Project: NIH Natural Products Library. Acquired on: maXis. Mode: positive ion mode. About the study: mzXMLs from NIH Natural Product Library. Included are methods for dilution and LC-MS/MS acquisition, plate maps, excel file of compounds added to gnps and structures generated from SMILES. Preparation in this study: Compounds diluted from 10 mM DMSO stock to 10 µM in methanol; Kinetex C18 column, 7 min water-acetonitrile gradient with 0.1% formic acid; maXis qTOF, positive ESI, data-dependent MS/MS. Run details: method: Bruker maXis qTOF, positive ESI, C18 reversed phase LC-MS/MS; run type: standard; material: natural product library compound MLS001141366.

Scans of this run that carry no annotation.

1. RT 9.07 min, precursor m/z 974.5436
ions <- data.frame(x = c(226.9498, 430.9131, 362.9228, 158.9639, 294.9394, 425.1095, 782.8734, 193.7840, 425.8731, 295.9615, 150.9763, 192.1942, 566.8773, 835.7658, 469.3312, 770.8802, 825.0125, 227.9548, 334.3677, 401.9295, 277.9867, 431.9114, 498.8958, 701.0972, 590.3365, 624.7657, 227.7771, 241.2439, 568.1217, 242.9285, 489.8633, 525.8143, 777.1537, 265.9541, 268.9232, 493.1195),
  height = c(100, 61, 32, 32, 29, 18, 16, 16, 16, 15, 14, 14, 13, 12, 12, 12, 12, 11, 11, 11, 11, 11, 11, 11, 11, 11, 10, 10, 10, 10, 10, 10, 10, 10, 10, 10))

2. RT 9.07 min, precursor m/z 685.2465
ions <- data.frame(x = c(400.9875, 355.0643, 226.9511, 359.0378, 221.0871, 341.0262, 226.0609, 418.9846, 275.1568, 158.9557, 205.1073, 416.3251, 493.0576, 577.2998, 617.4744, 126.0308, 243.9414, 308.9264, 343.2365, 215.0643, 202.9864, 216.9249, 155.0680, 346.9707, 402.9844, 200.9471, 349.0759, 362.9281, 285.0493, 300.0603, 357.0524, 281.0646, 285.0052, 343.0157, 149.0506, 230.8845),
  height = c(100, 88, 86, 80, 79, 69, 66, 66, 64, 63, 63, 57, 55, 55, 55, 53, 53, 53, 53, 51, 50, 50, 49, 49, 49, 48, 48, 48, 47, 47, 47, 46, 46, 46, 45, 45))

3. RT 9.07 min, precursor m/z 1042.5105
ions <- data.frame(x = c(226.9500, 362.9247, 430.9122, 498.8971, 157.0247, 265.9581, 434.9112, 159.9738, 508.1215, 301.2267, 418.1784, 193.1528, 400.9250, 133.9861, 200.9528, 327.2367, 567.8988, 389.3805, 218.0755, 298.9134, 401.9415, 481.2064, 550.4951, 129.9894, 158.9633, 207.0386, 227.9605, 431.9196, 349.9167, 446.8796, 839.4407, 129.1738, 363.9204, 255.9056, 603.4111, 373.8760),
  height = c(100, 52, 37, 15, 13, 13, 12, 12, 11, 11, 11, 11, 11, 10, 10, 10, 10, 10, 10, 10, 10, 10, 10, 9, 9, 9, 9, 9, 9, 9, 9, 9, 9, 9, 9, 8))

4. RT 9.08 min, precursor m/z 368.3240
ions <- data.frame(x = c(324.3250, 246.0904, 281.1080, 283.2443, 261.1407, 275.9431, 282.2638, 366.3942, 231.0871, 225.2550),
  height = c(100, 86, 81, 68, 61, 54, 53, 53, 46, 37))

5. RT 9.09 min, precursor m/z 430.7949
ions <- data.frame(x = c(158.9626, 312.2938, 311.2983, 226.9530, 184.8819, 343.2000, 104.8655, 141.0552, 185.1634, 160.9622, 227.9606, 309.2872, 428.3405, 301.8423, 428.3910, 157.0049, 242.9971, 296.9008, 311.3488, 311.8757, 320.0334),
  height = c(100, 89, 59, 43, 40, 38, 34, 32, 32, 31, 29, 29, 29, 28, 28, 25, 25, 25, 11, 9, 4))

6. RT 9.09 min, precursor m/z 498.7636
ions <- data.frame(x = c(158.9635, 226.9474, 467.8067, 496.3367, 442.3060, 228.9594, 371.1530, 157.9490, 158.8934, 107.0844, 230.9198, 235.0556, 201.0856, 364.9751, 252.8649, 159.9664, 227.1950, 216.9105, 231.9323, 345.1163, 407.1820, 320.8600, 228.8630, 496.4714, 170.8070, 204.9907),
  height = c(100, 73, 31, 29, 20, 20, 20, 19, 19, 18, 18, 17, 17, 17, 16, 16, 16, 15, 15, 15, 14, 13, 13, 12, 12, 5))

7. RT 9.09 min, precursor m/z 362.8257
ions <- data.frame(x = c(158.9641, 226.9536, 315.1884, 208.1027, 332.1228, 250.1788, 229.1672, 360.3587, 129.1174),
  height = c(100, 42, 29, 26, 25, 23, 22, 22, 3))

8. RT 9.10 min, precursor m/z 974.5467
ions <- data.frame(x = c(226.9509, 430.9135, 362.9268, 158.9622, 498.9049, 347.0935, 133.0709, 242.9412, 341.0980, 565.1188, 150.0562, 395.8840, 289.0352, 430.7298, 232.8941, 488.2618, 243.9459, 411.9752, 151.0964, 265.9588, 456.8177, 709.5074, 363.9395, 298.9275, 431.9134, 474.9320, 495.8331, 875.4384, 242.8203, 469.9051, 295.9413, 439.1556, 634.8817, 876.8227, 129.9941, 199.0026),
  height = c(100, 25, 24, 16, 9, 9, 8, 8, 7, 7, 7, 7, 6, 6, 6, 6, 6, 6, 6, 6, 6, 6, 6, 5, 5, 5, 5, 5, 5, 5, 5, 5, 5, 5, 5, 5))

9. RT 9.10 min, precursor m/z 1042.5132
ions <- data.frame(x = c(226.9512, 362.9232, 158.9625, 294.9391, 430.9123, 498.8992, 216.8607, 144.9296, 145.8223, 566.9001, 837.0792, 399.1855, 197.9819, 398.2397, 432.9155, 227.9450, 227.9643, 715.8460, 345.0645, 658.9296, 449.7288, 565.1378, 838.8768, 893.5980, 933.3504, 465.2061, 922.8006, 311.9320, 366.9091, 431.9108, 568.8868, 237.0309, 423.2204, 845.1066, 974.7952, 312.0404),
  height = c(100, 41, 35, 29, 17, 12, 12, 11, 11, 10, 9, 9, 9, 9, 9, 9, 9, 9, 8, 8, 8, 8, 8, 8, 8, 8, 8, 8, 7, 7, 7, 7, 7, 7, 7, 7))

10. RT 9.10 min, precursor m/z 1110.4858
ions <- data.frame(x = c(226.9508, 362.9246, 430.9219, 158.9664, 566.8890, 498.8938, 634.8848, 276.9395, 705.5053, 355.0812, 186.0528, 366.9965, 265.9552, 744.8080, 641.1799, 456.8347, 633.0067, 638.9041, 364.9333, 518.1079, 923.8045, 216.9252, 360.7290, 502.8956, 770.8260, 232.0869, 600.9065, 766.8472, 906.8306, 227.1890, 363.9342, 397.2276, 432.9176, 531.8380, 608.8754, 140.9630),
  height = c(100, 76, 64, 47, 36, 30, 22, 21, 19, 18, 18, 18, 17, 17, 16, 16, 16, 15, 15, 15, 15, 14, 14, 14, 14, 14, 14, 14, 14, 13, 13, 13, 13, 13, 13, 13))

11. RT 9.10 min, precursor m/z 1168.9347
ions <- data.frame(x = c(226.9515, 430.9059, 634.8863, 485.8811, 619.1925, 129.9873, 270.9640, 158.9686, 364.9370, 369.3187, 120.0771, 242.9288, 401.9779, 294.9287, 440.1655, 764.8423, 1167.2600, 354.9050, 420.8884, 593.8337, 504.8479, 498.9098, 812.9162, 227.9456, 439.1514, 537.4154, 135.9028, 175.9512, 198.9549, 200.9474, 449.8934, 529.4815, 592.8127, 763.7693, 831.9795, 243.9380),
  height = c(100, 35, 30, 28, 26, 24, 24, 23, 23, 23, 22, 22, 22, 21, 21, 21, 20, 20, 20, 20, 20, 19, 19, 19, 19, 19, 18, 18, 18, 18, 18, 18, 18, 18, 18, 17))

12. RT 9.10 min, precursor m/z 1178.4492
ions <- data.frame(x = c(226.9509, 566.8836, 362.9265, 430.9088, 634.8890, 430.9735, 227.9637, 624.8760, 463.1949, 633.7931, 265.9714, 770.8616, 703.8758, 1148.7687, 294.9380, 634.1194, 362.9665, 842.8647, 404.2316, 585.8871, 1176.2875, 717.7216, 106.9506, 633.1019, 1159.4989, 270.9738, 615.6072, 702.8719, 143.9417, 432.8762, 447.8905, 465.1202, 757.8406, 701.1140, 914.1211, 313.9106),
  height = c(100, 53, 50, 43, 29, 24, 24, 22, 21, 21, 21, 20, 20, 19, 18, 18, 17, 17, 17, 17, 17, 17, 16, 16, 16, 16, 16, 16, 15, 15, 15, 15, 15, 14, 14, 14))

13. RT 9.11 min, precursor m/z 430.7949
ions <- data.frame(x = c(311.2959, 158.9645, 226.9475, 191.2462, 160.8055, 167.9627, 275.0709, 335.0850, 301.1299, 428.3449, 162.0927, 429.2800, 194.0168, 312.3007, 159.9586, 298.9409, 217.8463),
  height = c(100, 69, 46, 34, 33, 26, 24, 23, 22, 21, 20, 20, 20, 19, 16, 8, 7))

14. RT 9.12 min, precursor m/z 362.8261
ions <- data.frame(x = c(158.9641, 119.0953, 149.0214, 163.1104, 232.9849, 347.1375, 145.9831, 260.1447, 226.9278, 360.3706, 226.9549, 268.2871, 108.0792, 206.1518),
  height = c(100, 47, 47, 43, 41, 36, 35, 35, 33, 32, 31, 25, 23, 5))

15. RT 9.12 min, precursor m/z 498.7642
ions <- data.frame(x = c(158.9643, 162.9376, 226.9539, 497.1894, 228.9621, 184.8897, 496.1426, 479.1871, 227.9483, 496.8211, 108.1496, 463.2628, 467.2982, 483.0768, 298.9133, 479.2176, 231.2444, 159.9662, 259.9136),
  height = c(100, 15, 15, 15, 14, 13, 13, 12, 11, 11, 11, 11, 10, 9, 5, 5, 4, 3, 3))

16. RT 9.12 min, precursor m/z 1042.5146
ions <- data.frame(x = c(226.9509, 362.9241, 430.9107, 158.9615, 634.8611, 566.8863, 753.8780, 702.8795, 591.2168, 379.9111, 634.8928, 218.9345, 363.9288, 498.9019, 135.0062, 298.0262, 361.1293, 294.9460, 537.9223, 973.6436, 977.8524, 430.9894, 531.1582, 905.7448, 226.0502, 365.1039, 770.8325, 977.6097, 206.9441, 227.9539, 406.8321, 436.8890, 567.9034, 702.8266, 753.2114, 829.1105),
  height = c(100, 38, 34, 23, 16, 13, 12, 10, 10, 9, 9, 8, 8, 8, 8, 8, 8, 8, 7, 7, 7, 7, 7, 7, 7, 7, 7, 7, 7, 7, 7, 7, 7, 7, 7, 7))

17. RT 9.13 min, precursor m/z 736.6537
ions <- data.frame(x = c(226.9520, 158.9622, 733.5826, 313.2194, 246.8965, 465.2097, 294.9386, 362.9301, 570.8621, 156.9673, 381.2989, 699.4908, 711.0765, 107.9675, 124.1144, 202.0263, 388.8818, 667.3428, 230.9177, 430.9101, 434.8904, 162.9401, 734.5447, 447.9151, 665.5817, 687.5252, 637.6059, 494.9641, 314.3228, 252.9088, 329.2632, 606.5096, 715.5255, 721.6930, 608.8156, 635.8984),
  height = c(100, 69, 45, 38, 35, 32, 31, 31, 31, 30, 30, 30, 30, 29, 29, 29, 29, 29, 27, 27, 27, 25, 25, 25, 25, 23, 23, 22, 21, 21, 21, 21, 21, 21, 20, 20))

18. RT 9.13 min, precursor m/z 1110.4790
ions <- data.frame(x = c(226.9518, 430.9138, 498.9020, 362.9239, 294.9425, 430.0768, 158.9646, 702.8655, 155.0730, 227.9513, 429.9612, 430.9646, 242.9223, 327.9030, 567.8920, 634.8730, 729.8159, 155.0903, 700.9760, 701.1024, 792.7048, 281.2615, 431.9237, 159.9637, 437.1844, 1003.6743, 96.8911, 586.8502, 457.8385, 634.9150, 866.6263, 243.9346, 363.9145, 402.3645, 624.8453, 837.6309),
  height = c(100, 51, 26, 22, 20, 18, 18, 15, 14, 13, 13, 13, 12, 11, 11, 11, 11, 11, 11, 11, 11, 10, 10, 10, 9, 9, 9, 9, 9, 9, 9, 9, 9, 9, 9, 9))

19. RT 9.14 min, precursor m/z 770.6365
ions <- data.frame(x = c(226.9516, 158.9631, 362.9243, 430.9065, 281.9259, 430.9277, 123.8595, 294.9589, 242.9229, 294.9257, 192.1361, 298.9197, 378.3027, 566.9171, 628.1077, 736.3627, 311.2884, 292.9218, 268.7631, 767.5234, 340.0432, 371.1599, 712.2873, 222.0789, 601.2419, 723.4366, 193.0476, 705.4563, 178.9200, 431.1793, 227.9469, 331.8792, 208.1166, 566.8839, 216.9160, 431.9317),
  height = c(100, 89, 41, 14, 11, 11, 10, 10, 9, 9, 9, 9, 9, 9, 9, 8, 8, 8, 8, 8, 8, 7, 7, 7, 7, 7, 7, 7, 7, 7, 6, 6, 6, 6, 6, 6))

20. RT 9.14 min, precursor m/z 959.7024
ions <- data.frame(x = c(226.9498, 420.8914, 430.9107, 285.1028, 412.8474, 381.0717, 232.8906, 257.9311, 484.8278, 583.8644, 198.9657, 495.8454, 129.9825, 200.9498, 676.8218, 819.5103, 372.9066, 957.5573, 446.8919, 465.2480, 592.8145, 264.9333, 702.8843, 878.8081, 259.9166, 573.3229, 371.1753, 667.5596, 799.9100, 401.8574, 565.0137, 578.5290, 599.5790, 145.9586, 378.8914, 498.9124),
  height = c(100, 27, 24, 20, 20, 19, 18, 18, 18, 18, 18, 18, 17, 16, 16, 16, 16, 16, 15, 15, 15, 15, 15, 15, 14, 14, 13, 13, 13, 13, 13, 13, 13, 13, 13, 13))

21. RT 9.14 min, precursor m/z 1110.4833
ions <- data.frame(x = c(226.9500, 498.9048, 430.9144, 362.9243, 158.9658, 634.8707, 292.9695, 631.2090, 608.4420, 294.9333, 566.8921, 174.9411, 462.8686, 242.9283, 198.0432, 1040.0894, 227.9542, 256.0646, 505.1287, 211.0121, 634.9147, 771.8525, 326.9521, 480.2025, 701.0914, 179.0451, 490.4974, 930.3715, 227.0506, 434.8901, 749.6376, 441.2719, 566.9407, 428.1553, 431.9111, 619.1318),
  height = c(100, 66, 59, 50, 39, 30, 24, 19, 19, 19, 18, 18, 17, 16, 16, 16, 16, 16, 15, 15, 15, 15, 15, 15, 15, 14, 14, 14, 13, 13, 13, 13, 13, 13, 13, 13))

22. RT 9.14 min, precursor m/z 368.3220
ions <- data.frame(x = c(324.3252, 281.2847, 325.3311, 247.1216, 366.3188, 283.2642, 246.9964, 251.2813),
  height = c(100, 40, 34, 32, 24, 18, 10, 5))

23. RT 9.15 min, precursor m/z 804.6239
ions <- data.frame(x = c(226.9497, 158.9594, 802.9525, 158.9802, 362.9278, 610.2697, 335.1540, 294.9371, 666.5624, 472.8082, 352.8227, 298.9166, 158.9282, 262.8705, 502.8767, 802.4449, 430.9021, 738.5084, 461.4010, 733.5840, 241.1572, 392.3312, 259.9198, 270.9864, 186.9058, 248.9019, 381.2932, 389.1956, 409.8563, 688.5272, 735.5151, 801.6728, 465.2266, 537.5020, 566.9075, 733.3199),
  height = c(100, 85, 34, 31, 31, 31, 29, 28, 28, 27, 27, 26, 25, 25, 25, 25, 25, 24, 23, 23, 23, 23, 22, 22, 21, 21, 21, 21, 21, 21, 21, 21, 20, 20, 20, 20))

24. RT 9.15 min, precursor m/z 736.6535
ions <- data.frame(x = c(226.9506, 733.5370, 362.9271, 430.9148, 390.2290, 582.2641, 160.9695, 196.1237, 734.5276, 706.9266, 258.8973, 439.1422, 531.1854, 158.9643, 603.1418, 167.0353, 363.2995, 411.1870, 256.9635, 507.1391, 109.1037, 298.9648, 587.5202, 734.2903, 173.1505, 585.9919, 734.4359, 265.8087, 294.9316, 437.2341, 465.2094, 434.9109, 501.4273, 569.0230, 592.0103, 379.8993),
  height = c(100, 38, 28, 27, 25, 24, 23, 22, 22, 22, 20, 18, 18, 17, 17, 17, 17, 17, 17, 17, 16, 16, 15, 15, 15, 15, 15, 14, 14, 14, 14, 14, 14, 14, 14, 13))

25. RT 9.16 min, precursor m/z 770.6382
ions <- data.frame(x = c(226.9507, 158.9637, 430.9080, 639.3566, 283.2613, 702.8907, 705.3887, 371.2832, 105.8481, 768.6771, 412.7995, 227.9531, 197.0253, 219.9991, 101.9211, 96.0058, 116.0870, 159.9739, 768.5508, 223.0680, 204.9849, 362.9194, 489.3660, 253.1465, 493.8937, 362.9315, 362.9739, 411.3491, 768.2087, 240.9629, 243.1862, 361.9319, 701.4088, 704.7863, 125.0743, 411.1554),
  height = c(100, 31, 16, 11, 11, 11, 11, 10, 10, 10, 10, 9, 9, 9, 8, 8, 8, 8, 8, 8, 8, 8, 8, 8, 7, 7, 7, 7, 7, 7, 7, 7, 7, 7, 6, 6))

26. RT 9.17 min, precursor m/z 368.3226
ions <- data.frame(x = c(238.9282, 324.3304, 238.1536, 340.2052, 148.0005, 232.1141, 352.1768, 234.8816, 147.0794, 340.3374, 141.0456, 232.9912),
  height = c(100, 74, 72, 62, 60, 60, 58, 57, 51, 47, 9, 9))

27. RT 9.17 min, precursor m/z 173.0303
ions <- data.frame(x = c(159.0882, 145.0815, 115.0514, 96.8755, 157.0896, 128.0611),
  height = c(100, 45, 37, 33, 29, 19))

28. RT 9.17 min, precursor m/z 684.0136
ions <- data.frame(x = c(226.9487, 281.0465, 283.2613, 297.2903, 429.0873, 222.0882, 341.0156, 680.5041, 430.0855, 362.9284, 431.1110, 590.0179, 207.0367, 343.0289, 463.2676, 651.6744, 266.9966, 420.9795, 681.3974, 242.0919, 311.2840, 345.9745, 175.0757, 324.9835, 342.0294, 360.0186, 173.0774, 223.0680, 299.0766, 356.0667, 392.1860, 681.4609, 282.0601, 419.2336, 161.9535, 167.0548),
  height = c(100, 47, 45, 43, 42, 41, 38, 36, 36, 35, 35, 33, 32, 32, 32, 32, 31, 30, 29, 29, 29, 29, 28, 27, 27, 27, 26, 26, 26, 26, 25, 25, 24, 24, 24, 24))

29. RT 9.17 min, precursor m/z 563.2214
ions <- data.frame(x = c(226.9503, 158.9610, 227.9606, 561.3918, 542.9753, 282.2907, 159.9613, 561.5239, 182.9304, 509.1184, 525.3311, 450.9915, 357.1393, 235.1165, 542.6415, 561.1136, 561.2881, 133.8411, 305.2194, 548.4009, 314.2138, 362.1686),
  height = c(100, 33, 26, 25, 24, 24, 23, 21, 20, 20, 19, 19, 18, 17, 16, 13, 11, 8, 8, 7, 6, 3))

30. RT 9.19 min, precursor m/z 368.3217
ions <- data.frame(x = c(324.3228, 341.1896, 351.3331, 323.1562, 150.1437, 283.2713),
  height = c(100, 55, 55, 42, 34, 32))

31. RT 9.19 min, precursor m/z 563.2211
ions <- data.frame(x = c(226.9575, 281.2884, 430.2835, 543.2906, 145.9664, 539.9927, 542.6321, 282.3007, 541.2745, 311.3170, 420.1998, 560.8118, 158.9633, 200.8570, 436.2282, 438.2049, 529.8063, 381.0567, 196.9163, 220.9891, 325.2454, 238.1105, 125.1366, 560.2935, 358.8073, 561.3893, 555.1609, 331.8289),
  height = c(100, 49, 49, 44, 42, 42, 42, 41, 40, 38, 38, 38, 36, 36, 36, 36, 35, 33, 32, 32, 32, 31, 29, 27, 22, 21, 9, 5))

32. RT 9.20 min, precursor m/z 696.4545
ions <- data.frame(x = c(311.2932, 318.2626, 692.0995, 158.9670, 215.0647, 169.0376, 439.1386, 177.0510, 362.9207, 283.8746, 675.6841, 216.9280, 676.0204, 221.0897, 452.8276, 310.8676, 353.8482, 645.1474, 171.9742, 356.0192, 694.4814, 305.3480, 311.0641, 256.2465, 324.8292, 692.1519, 694.1536, 326.8878, 413.8555, 192.9041, 242.9194, 312.2998, 183.8117, 218.9200, 694.6308, 278.8304),
  height = c(100, 19, 18, 18, 16, 16, 15, 14, 14, 14, 14, 13, 13, 13, 13, 12, 12, 12, 12, 12, 12, 11, 11, 11, 11, 11, 11, 11, 11, 10, 10, 10, 10, 10, 10, 10))

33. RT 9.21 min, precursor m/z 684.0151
ions <- data.frame(x = c(359.0295, 681.4713, 367.9043, 221.0895, 158.9628, 107.9675, 648.8722, 267.0335, 680.4496, 363.0418, 461.1747, 341.0270, 297.2841, 240.1107, 165.0683, 262.9868, 390.7877, 419.0090, 487.8302, 648.5975, 283.0414, 319.8479, 320.8524, 236.9846, 297.2595, 429.0899, 169.0737, 456.8468, 266.9977, 287.1498, 354.8782, 131.0717, 218.9139, 432.9750, 614.7967, 283.2577),
  height = c(100, 72, 64, 63, 62, 61, 55, 54, 54, 52, 52, 51, 50, 49, 48, 48, 48, 48, 48, 48, 45, 45, 45, 43, 43, 43, 42, 42, 41, 41, 41, 40, 40, 40, 40, 39))

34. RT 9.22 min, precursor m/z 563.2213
ions <- data.frame(x = c(226.9517, 543.9723, 469.3139, 490.3346, 281.2882, 560.3873, 158.9697, 561.4059, 513.2802, 560.5145, 500.6569, 560.4231, 450.9783, 106.0631, 561.3253, 263.8752, 561.6978, 560.7925, 436.9639, 523.2571, 331.3719),
  height = c(100, 47, 46, 46, 45, 44, 41, 37, 33, 32, 30, 28, 27, 23, 21, 19, 19, 18, 16, 14, 9))

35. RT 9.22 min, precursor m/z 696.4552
ions <- data.frame(x = c(311.2913, 436.9639, 167.1023, 226.9522, 312.2997, 692.4603, 409.0631, 675.6266, 309.2752, 402.9116, 662.3867, 106.9484, 161.9255, 174.9386, 232.8270, 408.8176, 353.0173, 197.9817, 244.9303, 237.0796, 532.7740, 585.0388, 639.8039, 649.2676, 377.2585, 129.9871, 273.1762, 311.3272, 244.0962, 367.3624, 693.4634, 599.4819, 624.8054, 220.2144, 312.1038, 325.3349),
  height = c(100, 43, 42, 42, 42, 42, 40, 40, 39, 38, 38, 37, 37, 37, 37, 37, 36, 34, 34, 31, 30, 30, 30, 30, 29, 27, 27, 26, 25, 22, 22, 21, 21, 18, 15, 15))

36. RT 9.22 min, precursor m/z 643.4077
ions <- data.frame(x = c(121.0130, 153.0005, 283.2522, 154.0066, 632.3800, 641.0127, 641.4814, 118.9998, 138.0128, 171.0123, 391.3127, 373.2874, 98.9848, 375.8913, 551.8828, 340.3333, 598.3713, 263.0127, 273.0150, 640.3175, 255.2310, 641.4184, 310.8674, 226.9458, 371.1601, 123.0149, 420.8851, 355.2908, 378.8993, 604.4968, 135.0016, 390.8467, 256.2240, 414.9977, 452.7975),
  height = c(100, 80, 48, 46, 44, 43, 41, 37, 36, 35, 35, 34, 33, 32, 32, 29, 29, 28, 28, 28, 27, 25, 24, 23, 23, 22, 22, 21, 20, 20, 19, 18, 15, 11, 8))

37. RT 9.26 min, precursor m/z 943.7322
ions <- data.frame(x = c(264.9269, 226.9530, 641.8242, 703.6553, 664.7707, 917.0043, 158.9665, 106.0816, 271.9834, 116.9849, 242.9315, 493.8091, 313.1736, 394.8866, 245.9249, 311.9350, 469.9307, 730.6872, 686.6071, 601.7890, 553.1038, 220.1288, 386.8397, 649.0141, 661.8183, 586.1705, 940.8245, 363.9221, 373.1643, 444.8665, 619.8901, 691.0627, 715.6000, 124.9250, 680.8461, 857.7610),
  height = c(100, 74, 59, 50, 49, 49, 48, 47, 47, 45, 45, 45, 44, 42, 41, 40, 39, 37, 36, 35, 34, 33, 33, 33, 33, 32, 32, 31, 31, 31, 31, 31, 31, 30, 30, 29))

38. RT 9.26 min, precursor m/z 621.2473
ions <- data.frame(x = c(596.6589, 197.2207, 121.0209, 456.8468, 350.7996, 288.9028, 226.9488, 487.3204, 218.9227, 473.8173, 563.3688, 258.8526, 458.8014, 522.2332, 618.4413, 414.7666, 603.2301, 381.1107, 346.8668, 547.9064, 619.4590, 371.1639, 207.8067, 447.8140, 248.1427, 545.7795, 567.3818, 572.9801, 613.4798, 450.7290, 230.7680, 505.2989),
  height = c(100, 96, 87, 85, 77, 75, 74, 72, 68, 66, 64, 62, 62, 62, 62, 60, 58, 57, 55, 55, 55, 51, 45, 40, 34, 32, 32, 25, 25, 23, 9, 9))

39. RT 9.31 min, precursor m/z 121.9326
ions <- data.frame(x = c(106.0623, 107.0688),
  height = c(100, 32))

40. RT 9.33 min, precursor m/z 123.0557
ions <- data.frame(x = c(106.0654, 107.0740),
  height = c(100, 29))
